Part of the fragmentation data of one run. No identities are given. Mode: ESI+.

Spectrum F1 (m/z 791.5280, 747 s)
87.9479 (51), 91.0390 (7), 97.0284 (6), 202.0777 (234), 203.0813 (37), 317.2093 (13), 497.3089 (100), 535.2890 (52), 791.5278 (999)

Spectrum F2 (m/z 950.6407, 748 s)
153.1272 (22), 202.0777 (999), 203.0814 (181), 236.9872 (21), 279.2337 (24), 313.2733 (41), 353.2688 (47), 420.1849 (26), 591.4976 (188)

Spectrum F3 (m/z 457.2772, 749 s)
120.9558 (31), 144.8922 (31), 202.0777 (999), 203.0824 (131), 245.3087 (32), 416.1053 (31), 457.2776 (666)

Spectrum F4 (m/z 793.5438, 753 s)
88.9970 (37), 121.0295 (35), 197.8085 (38), 202.0777 (999), 203.0806 (225), 401.2872 (33), 497.3082 (85), 498.3153 (53), 499.9969 (35), 511.2880 (80), 537.3014 (63), 793.5398 (698)

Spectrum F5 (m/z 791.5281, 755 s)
87.9478 (51), 202.0777 (104), 203.0807 (14), 243.0839 (7), 313.2732 (7), 317.2088 (37), 497.3082 (102), 535.2874 (45), 629.4731 (6), 791.5276 (999)

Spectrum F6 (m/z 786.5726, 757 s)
185.1800 (21), 202.0777 (999), 203.0818 (177), 277.2164 (36), 313.2739 (49), 444.2167 (22), 589.4837 (129), 621.3884 (20), 719.7166 (22)

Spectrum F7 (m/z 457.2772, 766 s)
123.0419 (58), 126.1404 (34), 137.0574 (44), 181.0837 (31), 195.0990 (146), 202.0777 (999), 203.0813 (140), 295.7994 (34), 313.2292 (37), 373.9278 (31), 457.2771 (649)

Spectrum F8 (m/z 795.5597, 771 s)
91.0390 (7), 97.0283 (6), 186.0061 (5), 202.0777 (159), 203.0811 (27), 322.6791 (6), 442.1821 (5), 497.3087 (107), 498.3131 (6), 499.3136 (8), 539.3191 (51), 761.5508 (5), 795.5579 (999)

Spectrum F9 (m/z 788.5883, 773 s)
109.1010 (38), 144.9123 (41), 156.9995 (39), 169.1226 (45), 202.0777 (999), 203.0818 (183), 279.2319 (74), 313.2736 (388), 353.2703 (130), 518.6097 (39), 591.4987 (591), 685.3667 (38)

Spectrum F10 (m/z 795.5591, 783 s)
95.0858 (7), 123.9177 (5), 202.0777 (178), 203.0825 (27), 313.2726 (7), 362.4063 (6), 409.3125 (5), 497.3081 (109), 509.0138 (5), 539.3194 (41), 570.6534 (5), 795.5587 (999)

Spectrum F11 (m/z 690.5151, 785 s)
109.1014 (36), 202.0777 (999), 203.0816 (163), 204.1722 (29), 230.2115 (85), 266.2841 (159), 284.2949 (223), 349.6509 (30), 478.4637 (55), 496.4724 (880), 514.4827 (427), 672.5031 (53)

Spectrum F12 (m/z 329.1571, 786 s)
109.9630 (26), 118.9267 (25), 122.8973 (25), 123.0416 (26), 137.0576 (54), 150.9869 (25), 155.0691 (27), 183.0629 (42), 197.0789 (56), 202.0777 (999), 203.0829 (145), 255.1206 (81), 309.2156 (25), 329.1577 (368)

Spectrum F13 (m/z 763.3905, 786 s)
84.9064 (31), 139.0697 (28), 143.8434 (27), 202.0777 (954), 203.0814 (125), 224.1746 (27), 225.1099 (90), 250.1634 (28), 299.1460 (71), 496.0290 (30), 525.1603 (39), 537.3762 (999), 537.4288 (43), 763.3881 (294)

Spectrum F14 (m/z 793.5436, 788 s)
95.0853 (6), 202.0777 (160), 203.0818 (23), 226.9902 (7), 243.0834 (6), 313.2744 (8), 319.2247 (31), 497.3084 (133), 537.3037 (46), 631.4907 (7), 691.9821 (5), 714.1729 (5), 793.5432 (999)

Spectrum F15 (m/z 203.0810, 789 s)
47.9220 (65), 85.9989 (43), 119.0854 (57), 129.0495 (45), 145.1020 (55), 147.1170 (67), 161.1327 (78), 175.1119 (69), 185.1333 (52), 197.8895 (51), 203.0809 (999)

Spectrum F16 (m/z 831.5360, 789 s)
89.0635 (24), 91.0919 (27), 174.2226 (25), 202.0777 (999), 203.0808 (151), 265.8176 (23), 294.6808 (28), 313.2743 (30), 497.3095 (218), 508.1378 (33), 539.3187 (81), 795.5591 (853), 795.6526 (44), 831.5339 (669)

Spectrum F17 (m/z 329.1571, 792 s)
86.9001 (29), 113.0601 (31), 118.9083 (30), 121.0249 (30), 123.0416 (53), 123.0806 (48), 137.0574 (68), 138.0654 (58), 183.0628 (71), 197.0790 (51), 202.0777 (999), 203.0826 (118), 255.1205 (84), 329.1570 (384)

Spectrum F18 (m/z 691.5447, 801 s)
188.9823 (31), 202.0777 (999), 203.0817 (118), 267.2875 (37), 284.2950 (56), 285.2986 (89), 495.4957 (140), 496.5048 (144), 497.4687 (57), 497.5115 (157), 513.5078 (81), 514.5114 (45), 515.5144 (112), 673.5375 (40)

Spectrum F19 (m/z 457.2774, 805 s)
99.1137 (24), 123.0416 (29), 137.0573 (28), 155.0444 (22), 200.8718 (28), 202.0777 (877), 203.0814 (131), 226.2464 (22), 309.9775 (21), 356.1252 (28), 457.2773 (999)

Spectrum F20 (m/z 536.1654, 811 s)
64.0650 (28), 67.9812 (30), 115.0749 (27), 135.9240 (29), 157.0350 (29), 202.0777 (999), 203.0806 (154), 299.0619 (132), 312.0018 (30), 327.8792 (32), 357.9026 (34), 359.9718 (33), 415.0373 (35)

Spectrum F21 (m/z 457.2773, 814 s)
103.0506 (30), 117.9496 (27), 136.1514 (28), 137.0571 (35), 202.0777 (999), 203.0807 (149), 218.8317 (29), 457.2774 (789)

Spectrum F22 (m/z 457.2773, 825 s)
69.9658 (20), 104.9050 (19), 115.9925 (20), 123.0416 (64), 137.0574 (29), 139.1028 (22), 156.8078 (27), 181.0842 (27), 202.0777 (664), 203.0823 (85), 209.0789 (20), 267.1208 (26), 327.1435 (21), 457.2773 (999)

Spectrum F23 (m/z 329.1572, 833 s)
123.0417 (43), 133.0486 (25), 137.0578 (64), 151.9660 (29), 175.9964 (30), 183.0628 (34), 194.1506 (26), 196.1467 (26), 197.0791 (30), 202.0777 (999), 203.0824 (134), 231.7514 (26), 255.1206 (96), 329.1563 (309)

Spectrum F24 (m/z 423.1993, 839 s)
70.9643 (27), 123.0421 (62), 148.1460 (25), 157.7988 (26), 184.1630 (26), 202.0777 (999), 203.0809 (125), 242.9449 (26), 251.1250 (29), 273.1934 (27), 293.1372 (30), 309.9224 (25), 363.1768 (29), 423.1993 (288)

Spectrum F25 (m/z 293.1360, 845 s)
109.1014 (26), 123.0804 (52), 137.0960 (36), 168.8748 (22), 179.0678 (36), 198.8411 (24), 202.0777 (809), 203.0805 (136), 205.1563 (33), 233.1155 (40), 235.0945 (121), 235.1310 (56), 278.3047 (24), 293.1360 (999)

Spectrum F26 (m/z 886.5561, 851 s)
108.0807 (43), 202.0777 (999), 203.0820 (148), 226.9516 (102), 229.1432 (79), 277.2168 (44), 313.2738 (381), 467.3734 (122), 507.4034 (129), 589.4818 (70), 607.4919 (50), 660.4526 (55), 750.4998 (193), 840.4773 (64)

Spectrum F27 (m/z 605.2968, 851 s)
202.0777 (999), 203.0818 (144), 214.9179 (37), 230.9935 (27), 232.9282 (53), 259.7330 (30), 362.8849 (43), 379.2823 (819), 379.3136 (33), 418.0518 (28), 474.8300 (32), 479.5683 (28), 545.2601 (29), 605.2957 (412)

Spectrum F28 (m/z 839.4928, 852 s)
92.9361 (34), 109.1012 (35), 169.9802 (32), 202.0777 (999), 203.0815 (214), 239.2374 (32), 265.1147 (36), 313.2737 (154), 340.2925 (36), 482.0346 (32), 578.5207 (65), 583.2531 (158), 798.4099 (38), 839.4898 (441)

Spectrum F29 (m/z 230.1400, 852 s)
84.9596 (74), 121.9726 (56), 148.0874 (30), 164.0862 (28), 188.9793 (48), 202.0777 (999), 203.0809 (164), 206.9290 (41), 216.0641 (25), 224.9384 (36), 230.1400 (716)

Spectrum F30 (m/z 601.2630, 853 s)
198.1152 (31), 202.0777 (999), 203.0832 (139), 243.2197 (30), 247.0422 (34), 352.7319 (31), 601.2640 (373)

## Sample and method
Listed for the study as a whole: Synechococcus, environmental samples
MS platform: Orbitrap Exploris 480
Run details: method: Pos mode, MS2, Orbitrap Exploris 480, C18; material: algal extract only
Title: DOM Interlab Ring Trial LCMS - Lab 26
Keywords: LCMS, DOM, Algal, Interlab
